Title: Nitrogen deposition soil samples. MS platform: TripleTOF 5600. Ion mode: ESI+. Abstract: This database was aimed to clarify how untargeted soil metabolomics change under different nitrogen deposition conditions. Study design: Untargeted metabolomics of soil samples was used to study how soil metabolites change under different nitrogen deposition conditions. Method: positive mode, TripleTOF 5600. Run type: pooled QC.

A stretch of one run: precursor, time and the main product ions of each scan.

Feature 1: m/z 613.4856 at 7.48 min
318.238   1000, 317.221   180, 318.265   150, 280.264   56, 264.241   55, 227.199   51, 107.048   35

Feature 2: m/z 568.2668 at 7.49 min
80.051   1000, 489.232   810, 105.070   322, 249.117   257, 195.052   171, 461.172   131, 119.050   122, 163.076   78, 105.079   63, 79.058   27

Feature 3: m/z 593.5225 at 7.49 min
296.259   1000, 298.279   509, 280.266   264, 279.241   149, 263.240   111, 107.086   92, 121.105   91, 167.111   71, 137.131   64, 233.222   63, 279.224   57, 245.218   43, 245.233   43, 81.071   37, 170.160   27, 135.117   24, 261.218   22

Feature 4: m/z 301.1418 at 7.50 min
109.101   1000, 55.056   533, 69.074   530, 55.025   355, 91.055   304, 92.056   153, 79.057   142

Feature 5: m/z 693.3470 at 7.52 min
177.055   1000, 395.178   302, 145.029   233, 396.181   187, 396.199   163, 320.264   126, 396.252   117, 396.280   47, 89.043   44, 117.037   38, 675.257   30, 623.382   29

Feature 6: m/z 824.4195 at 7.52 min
321.108   1000, 483.185   483, 585.254   391, 603.252   382, 687.310   373, 705.302   309, 423.180   305, 451.159   261, 527.313   238, 297.116   223, 179.065   156, 705.329   155, 461.189   153, 322.120   139, 441.197   136, 293.119   133, 451.139   110, 359.119   98

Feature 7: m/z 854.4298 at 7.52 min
351.125   1000, 453.191   700, 319.098   236, 421.164   204, 717.294   136, 323.123   128, 557.256   120, 801.519   101, 291.097   86, 735.307   83, 735.345   83, 321.110   68, 854.423   60, 808.575   58, 717.335   55, 293.119   52, 541.218   47, 353.135   38

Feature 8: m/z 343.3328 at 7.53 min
46.069   1000, 109.101   486, 298.271   404, 280.274   324, 81.072   263, 245.227   244, 105.070   220, 263.244   189, 85.068   144, 81.067   105, 280.255   98, 69.071   97, 139.118   92, 80.050   70, 273.251   64, 91.057   56, 165.127   50, 163.151   50

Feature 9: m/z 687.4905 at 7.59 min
373.187   1000, 280.266   520, 263.235   483, 298.277   469, 390.307   409, 390.234   409, 133.066   403, 390.257   153, 107.049   134, 281.252   130, 245.226   122, 390.211   102, 172.128   102, 147.081   94, 223.138   77, 163.087   66, 145.065   62, 181.086   52

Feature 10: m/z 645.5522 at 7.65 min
348.287   1000, 320.255   831, 349.285   138, 346.270   81, 302.236   49, 347.270   32, 335.191   24, 320.207   20

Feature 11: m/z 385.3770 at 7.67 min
60.084   1000, 308.295   913, 350.291   833, 349.315   555, 95.087   290, 140.077   88

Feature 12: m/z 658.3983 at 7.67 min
387.275   1000, 346.270   416, 369.264   413, 145.052   241, 479.342   169, 623.408   154, 369.279   134, 362.238   118, 479.297   101, 362.263   88, 317.258   83, 658.390   79, 641.495   78, 640.561   78, 551.353   73, 85.029   71, 513.287   70, 127.040   70

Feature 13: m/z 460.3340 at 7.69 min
381.290   1000, 460.335   637, 297.193   442, 339.239   413, 255.146   270, 442.373   155, 213.100   154, 339.262   144, 297.211   87, 356.164   69, 136.114   48, 136.107   43, 135.116   43, 107.085   38, 94.067   36, 80.051   33

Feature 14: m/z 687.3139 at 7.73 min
483.179   1000, 451.157   951, 390.230   285, 670.435   249, 585.254   233, 291.100   219, 321.105   216, 346.266   194, 321.142   173, 417.118   131, 322.115   130, 359.136   122, 289.086   109, 468.159   104, 137.060   103, 161.057   102, 199.068   91, 483.155   71

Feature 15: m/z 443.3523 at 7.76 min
443.346   1000, 425.337   573, 425.301   491, 107.086   409, 177.170   370, 189.163   328, 398.316   317, 95.089   252, 407.318   240, 221.111   236, 379.335   232, 203.177   226, 161.136   202, 135.118   185, 425.371   164, 93.074   153, 229.194   120, 175.159   105

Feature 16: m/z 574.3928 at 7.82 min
574.400   1000, 403.246   258, 119.088   140, 73.026   119, 165.097   110, 145.101   77, 133.088   74, 89.061   71, 149.023   52

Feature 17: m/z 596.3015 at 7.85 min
517.260   1000, 561.399   699, 80.050   461, 319.219   396, 517.288   336, 119.084   242, 263.128   239, 265.175   180, 273.168   122, 119.099   40

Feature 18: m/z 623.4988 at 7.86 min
531.392   1000, 277.214   882, 172.136   632, 95.087   564, 324.308   521, 292.235   494, 280.262   484, 263.232   469, 587.465   467, 279.243   322, 79.054   257, 294.231   248, 121.099   212, 119.091   210, 155.102   120, 81.069   87

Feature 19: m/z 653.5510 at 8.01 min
324.286   1000, 307.263   366, 306.286   243, 279.262   232, 289.247   118, 81.070   94, 145.057   42

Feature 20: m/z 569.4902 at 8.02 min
290.270   1000, 109.100   530, 155.103   512, 242.248   485, 569.486   467, 223.208   176, 205.203   168, 107.084   162, 93.074   151, 272.258   129, 269.186   129, 119.089   43

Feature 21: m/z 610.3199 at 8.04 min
531.282   1000, 119.088   664, 355.073   472, 80.052   403, 285.337   368, 284.327   254, 263.130   244, 133.067   155, 281.048   126, 221.084   124, 331.206   122, 314.344   119, 73.049   114, 411.183   102, 371.107   97, 400.986   67, 355.050   63, 267.996   55

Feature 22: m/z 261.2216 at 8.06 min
93.071   1000, 79.055   961, 95.085   724, 105.069   653, 261.219   618, 131.084   533, 81.070   533, 109.099   530, 67.055   521, 91.055   505, 243.206   464, 77.038   391, 107.085   352, 145.099   230, 161.133   216, 159.117   214, 149.138   208, 121.100   140

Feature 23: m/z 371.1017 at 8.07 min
267.000   1000, 73.049   447, 355.065   417, 250.967   351, 262.225   204, 281.049   199, 95.088   173, 335.295   109, 69.073   99, 67.060   97, 163.146   95, 97.098   88, 355.093   84, 189.164   81, 119.081   81, 291.259   76, 60.085   69, 81.070   60

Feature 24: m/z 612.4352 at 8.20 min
199.133   1000, 595.383   562, 397.257   516, 181.122   179, 379.249   69, 143.070   66, 163.113   56, 125.097   55, 577.384   48, 341.195   46, 197.120   45, 153.128   41, 85.065   37, 395.244   35, 135.118   29, 125.060   28, 107.087   25, 415.269   22

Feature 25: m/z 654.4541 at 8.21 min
617.377   1000, 383.326   536, 397.271   364, 107.052   297, 199.138   276, 610.439   258, 163.072   233, 619.262   195, 133.069   181, 469.221   169, 419.254   160, 376.315   152, 132.096   150, 181.124   140, 159.081   132, 619.405   130, 91.053   124, 131.086   119

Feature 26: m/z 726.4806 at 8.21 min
691.538   1000, 375.312   779, 374.306   694, 447.350   414, 709.549   405, 726.475   351, 313.283   308, 645.597   221, 627.350   218, 709.491   174, 245.186   170, 348.289   162, 336.334   159, 427.183   135, 381.379   127, 199.112   123, 344.250   121, 691.441   114

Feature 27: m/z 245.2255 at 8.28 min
91.055   1000, 245.223   806, 105.070   763, 161.133   561, 79.057   513, 119.086   480, 95.083   409, 147.116   395, 121.102   393, 77.040   368, 93.072   334, 81.071   330, 67.055   318, 133.100   303, 107.086   250, 131.084   217, 109.100   176, 189.164   174

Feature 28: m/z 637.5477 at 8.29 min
302.246   1000, 173.130   181, 244.187   162, 131.088   158, 405.300   139, 226.178   130, 149.132   126, 209.177   112, 443.316   109, 109.101   108, 95.085   101, 121.105   95, 228.198   78, 111.082   73, 97.067   68, 83.090   63, 181.162   46, 163.149   44

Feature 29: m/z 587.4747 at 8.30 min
337.189   1000, 338.196   203, 447.850   203, 336.182   148, 177.127   132, 126.091   99, 569.316   70, 307.729   65, 184.028   60, 262.230   60, 263.232   48, 198.038   47, 307.210   39, 170.016   38, 570.432   35, 569.488   35, 224.058   33, 201.161   31

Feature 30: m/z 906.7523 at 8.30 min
348.237   1000, 627.489   951, 302.232   102, 906.754   92, 627.386   64, 581.484   55, 366.258   34

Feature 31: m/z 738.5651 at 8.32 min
315.231   1000, 459.312   247, 333.245   120, 323.176   64, 267.126   54, 451.326   31, 149.132   29, 219.173   25

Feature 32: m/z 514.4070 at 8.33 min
481.295   1000, 325.279   678, 479.303   287, 355.226   247, 325.265   237, 235.165   151, 207.151   142, 71.089   111, 235.152   101, 119.092   72, 95.089   48, 135.117   38, 93.071   32, 83.087   30, 73.031   28

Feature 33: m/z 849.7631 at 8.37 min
570.500   1000, 430.875   571, 570.987   415, 291.750   205, 571.006   172, 291.250   113, 291.232   61, 163.150   31

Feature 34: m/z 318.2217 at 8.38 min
318.221   1000, 105.072   383, 91.052   357, 67.063   153

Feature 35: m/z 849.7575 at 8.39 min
570.504   1000, 571.005   557, 430.874   406, 291.246   383, 431.382   139, 300.248   58, 439.875   56, 831.557   51, 291.747   42

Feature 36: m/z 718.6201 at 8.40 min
665.601   1000, 701.621   490, 384.327   332, 401.344   244, 683.610   238, 578.986   196, 439.321   191, 299.236   179, 439.366   158, 421.361   142, 682.595   140, 299.738   136, 718.613   101, 333.182   92, 701.664   83, 438.864   79, 665.639   65, 612.446   62

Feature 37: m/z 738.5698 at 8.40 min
315.231   1000, 333.245   635, 459.314   191, 459.296   111, 145.103   73, 738.576   63, 459.378   62, 245.153   45, 355.295   44, 191.110   40, 441.367   36, 316.240   31, 299.239   30, 149.133   28, 147.118   28, 440.366   24, 385.329   23

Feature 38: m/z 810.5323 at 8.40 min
397.204   1000, 531.265   769, 119.086   545, 315.235   462, 531.293   343, 413.358   302, 531.380   86, 161.146   47

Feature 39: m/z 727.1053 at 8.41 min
337.189   1000, 447.848   238, 587.494   166, 587.979   137, 307.725   127, 448.347   119, 307.228   85, 691.444   85, 338.192   74, 121.100   71, 263.235   65, 448.269   51, 692.507   42, 81.070   40, 262.230   39, 587.461   39, 156.149   30, 336.186   30

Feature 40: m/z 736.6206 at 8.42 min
280.263   1000, 263.235   320, 457.320   240, 245.227   237, 439.371   235, 457.364   199, 411.348   157, 719.501   156, 439.331   138, 457.284   133, 421.322   111, 421.392   111, 191.181   107, 203.181   105, 439.353   97, 165.164   95, 123.121   86, 718.535   83

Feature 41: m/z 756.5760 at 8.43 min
459.353   1000, 756.583   876, 460.317   537, 459.313   537, 334.250   520, 477.338   497, 302.247   495, 459.295   488, 333.250   478, 476.875   323, 459.390   293, 280.263   267, 165.093   263, 477.300   249, 316.238   223, 441.341   215, 315.237   202, 477.242   199

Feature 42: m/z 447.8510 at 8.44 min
337.185   1000, 337.209   401, 170.007   224, 67.057   166, 135.114   145, 224.060   140, 184.025   127, 133.098   108, 184.017   85, 109.102   65, 355.076   59, 226.084   47, 95.086   30, 81.069   28

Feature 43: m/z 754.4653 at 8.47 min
280.262   1000, 263.237   538, 475.333   483, 475.321   386, 457.335   379, 457.380   379, 719.484   356, 145.068   267, 133.064   230, 263.247   215, 179.177   178, 93.070   171, 245.222   139, 95.083   129, 81.071   120, 302.242   77, 161.133   56, 147.118   54

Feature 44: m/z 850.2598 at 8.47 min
571.006   1000, 571.510   427, 291.253   382, 570.505   294, 431.381   244, 291.750   211, 571.395   80, 570.299   80, 302.238   78, 261.040   72, 430.881   70, 300.256   58, 440.378   47, 431.361   47, 425.347   46, 181.085   30, 80.052   30, 291.760   29

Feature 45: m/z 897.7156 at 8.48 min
618.464   1000, 338.210   976, 339.208   878, 897.706   375, 617.464   200, 302.252   163, 302.232   124, 338.175   123, 844.613   104, 617.500   89, 575.416   86, 339.147   82, 594.416   65, 319.242   64, 826.600   51, 339.177   49, 339.250   49, 339.289   49

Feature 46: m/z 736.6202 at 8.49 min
280.263   1000, 263.241   879, 411.354   594, 439.351   553, 95.091   257, 457.285   250, 109.102   245, 409.314   237, 173.023   231, 280.288   221, 179.182   196, 457.337   188, 457.371   188, 411.330   178, 736.609   159, 203.179   125, 456.339   125, 411.368   119

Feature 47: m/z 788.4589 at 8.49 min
429.324   1000, 411.312   536, 788.463   454, 609.367   181, 145.049   176, 249.259   162, 509.356   149, 330.299   107, 509.313   66, 509.329   66, 411.286   60, 173.054   58, 109.027   46

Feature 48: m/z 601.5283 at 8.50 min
305.246   1000, 322.274   885, 221.152   85, 584.420   73, 565.445   72, 280.256   67, 193.161   47, 235.170   47, 95.090   39, 133.101   35, 95.049   30, 583.446   27, 566.461   27, 123.112   25, 119.090   25, 322.242   24, 107.085   24

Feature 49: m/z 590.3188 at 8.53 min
573.288   1000, 573.312   711, 573.421   358, 173.076   276, 311.258   238, 572.473   215, 409.352   182, 373.189   173, 233.239   137, 121.062   132, 201.112   127, 427.298   124, 159.083   113, 151.150   110, 590.326   109, 111.042   95, 173.090   59, 139.114   35

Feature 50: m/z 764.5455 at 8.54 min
313.274   1000, 485.287   106, 449.265   85, 729.495   44, 485.361   39, 485.384   34, 485.339   30, 711.475   30, 280.261   30, 485.310   25, 257.238   25, 711.535   22, 263.236   21, 467.331   21

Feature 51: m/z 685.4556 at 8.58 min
685.460   1000, 667.600   885, 386.345   561, 401.350   392, 667.642   287, 589.433   238, 384.335   191, 589.401   102, 403.372   84, 667.659   72, 105.068   57, 384.318   55, 355.301   53, 131.086   48

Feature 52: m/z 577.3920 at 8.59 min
577.386   1000, 298.277   899, 239.240   644, 207.139   599, 309.242   549, 542.425   485, 309.198   366, 125.133   349, 232.124   238, 81.077   187, 194.114   145

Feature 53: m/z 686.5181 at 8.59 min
668.613   1000, 403.369   425, 668.644   365, 404.381   340, 387.357   333, 386.352   332, 407.322   284, 401.352   198, 669.520   182, 345.301   170, 327.288   166, 668.540   164, 615.460   140, 95.086   124, 387.317   111, 384.318   110, 669.608   109, 373.260   109

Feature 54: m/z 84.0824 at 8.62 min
42.037   1000, 41.042   322, 43.056   138, 57.937   67

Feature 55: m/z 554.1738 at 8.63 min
355.069   1000, 371.100   707, 223.063   472, 267.000   392, 281.052   363, 207.032   295, 73.048   111, 297.086   82, 341.018   61, 265.021   61, 429.081   58, 80.051   31, 519.130   24, 445.134   23, 299.071   22, 281.074   20

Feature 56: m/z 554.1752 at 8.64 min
355.070   1000, 371.101   789, 267.000   442, 281.053   441, 223.064   440, 207.032   176, 73.048   114, 297.082   70, 341.010   50, 265.020   45, 251.202   39, 429.086   33, 339.053   25, 80.051   20

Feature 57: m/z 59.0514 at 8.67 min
43.021   1000, 42.017   171, 42.012   79, 44.028   77

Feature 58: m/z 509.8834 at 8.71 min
256.265   1000, 163.082   223, 189.090   160, 256.245   149, 107.047   120, 147.075   113, 133.063   107, 181.081   94, 145.061   56, 105.066   24

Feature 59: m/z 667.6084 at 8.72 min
256.264   1000, 539.976   482, 412.350   434, 411.851   396, 539.480   352, 569.410   331, 567.430   331, 257.272   314, 412.839   282, 568.454   271, 278.244   230, 649.639   193, 412.861   179, 385.232   173, 158.012   159, 567.463   150, 312.177   123, 569.484   120

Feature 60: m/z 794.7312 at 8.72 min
539.475   1000, 567.439   751, 278.243   529, 411.852   431, 539.977   377, 256.261   370, 411.352   254, 412.357   248, 420.860   110, 667.111   83, 538.968   75, 158.015   74, 538.478   62, 568.430   57, 667.605   55, 539.948   50, 421.350   49, 410.847   49

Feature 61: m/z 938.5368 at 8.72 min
938.543   1000, 776.486   267, 411.860   262, 567.431   211, 256.267   100, 683.401   77, 568.437   70, 539.991   69, 871.475   65, 539.471   51, 508.324   50, 163.074   47, 256.249   35, 457.251   32, 581.307   18, 411.355   15

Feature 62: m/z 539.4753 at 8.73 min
257.267   1000, 256.264   753, 258.267   470, 283.283   410, 284.289   325, 282.282   146, 266.257   90, 248.246   74, 267.261   74, 411.849   64, 249.249   58, 88.078   32, 69.072   32, 110.106   30, 97.102   30, 163.148   26, 247.239   25, 420.858   24

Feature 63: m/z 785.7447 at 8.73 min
402.866   1000, 530.491   765, 275.237   514, 530.997   395, 403.367   299, 256.262   185, 530.381   108, 658.109   91, 411.865   63, 258.270   57, 625.585   56, 530.518   51, 513.373   50, 732.639   48, 493.368   40, 257.265   25, 767.470   25, 275.739   22

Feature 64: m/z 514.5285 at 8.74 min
258.270   1000, 257.267   845, 256.263   625, 259.272   363, 88.077   40, 102.092   27

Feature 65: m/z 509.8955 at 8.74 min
256.262   1000, 105.070   161, 133.069   133, 193.088   71, 145.066   56, 163.080   53, 107.048   43, 163.070   30, 159.081   23

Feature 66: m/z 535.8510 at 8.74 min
256.266   1000, 280.265   567, 265.261   320, 281.052   303, 282.273   254, 341.019   167, 282.287   152, 263.244   146, 257.265   144, 245.229   118, 81.070   116, 281.274   101, 73.046   65, 184.078   62, 86.097   56, 278.243   50, 67.057   49, 264.243   49

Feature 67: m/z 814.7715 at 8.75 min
304.261   1000, 278.246   287, 247.243   149, 282.275   133, 265.255   112, 135.117   70, 240.267   67, 83.086   58, 533.499   57, 149.132   40, 109.102   38, 97.103   37, 121.101   34, 69.071   33, 163.148   31, 779.601   31, 93.070   30, 107.088   30

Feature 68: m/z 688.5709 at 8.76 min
407.295   1000, 304.267   219, 280.254   55, 420.897   54, 391.205   52, 548.521   31

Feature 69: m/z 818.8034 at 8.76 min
282.279   1000, 256.262   413, 537.536   305, 563.551   188, 265.260   87, 407.296   53, 265.247   25

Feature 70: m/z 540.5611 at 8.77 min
257.266   1000, 258.269   776, 284.287   405, 256.265   404, 283.285   304, 259.273   288, 285.288   230, 282.275   194, 266.255   146, 97.101   93, 82.071   66, 249.242   62, 248.245   58, 69.072   48, 80.053   47, 126.102   44, 111.115   42, 72.088   40

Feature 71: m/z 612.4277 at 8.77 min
282.280   1000, 265.253   204, 133.067   195, 163.075   151, 594.499   144, 83.091   121, 247.236   116, 97.105   102, 95.086   86, 223.131   66, 98.988   66, 69.077   55, 137.131   52, 177.092   39, 577.433   35, 247.253   35, 339.199   27, 331.005   27

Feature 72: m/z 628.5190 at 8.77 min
282.283   1000, 347.262   492, 315.232   375, 151.098   203, 628.524   190, 256.262   182, 628.513   114, 137.137   106, 89.059   85, 315.217   81, 175.146   80, 265.248   74, 247.236   71, 347.291   56, 97.102   45, 81.069   41, 69.074   38

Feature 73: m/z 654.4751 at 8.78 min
282.281   1000, 133.065   351, 163.075   335, 373.187   285, 147.081   195, 247.243   151, 181.088   143, 331.159   137, 265.252   135, 207.104   130, 107.050   118, 145.069   109, 594.186   107, 654.483   106, 173.085   95, 249.148   90, 171.085   81, 223.133   77

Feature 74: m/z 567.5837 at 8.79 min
284.287   1000, 285.289   932, 283.281   545, 286.294   193, 267.260   159, 268.261   140, 248.244   140, 249.245   139, 266.257   130, 282.277   124, 115.095   79, 152.148   73, 125.095   73, 135.114   65, 150.134   65, 143.125   64, 177.167   63, 93.067   63
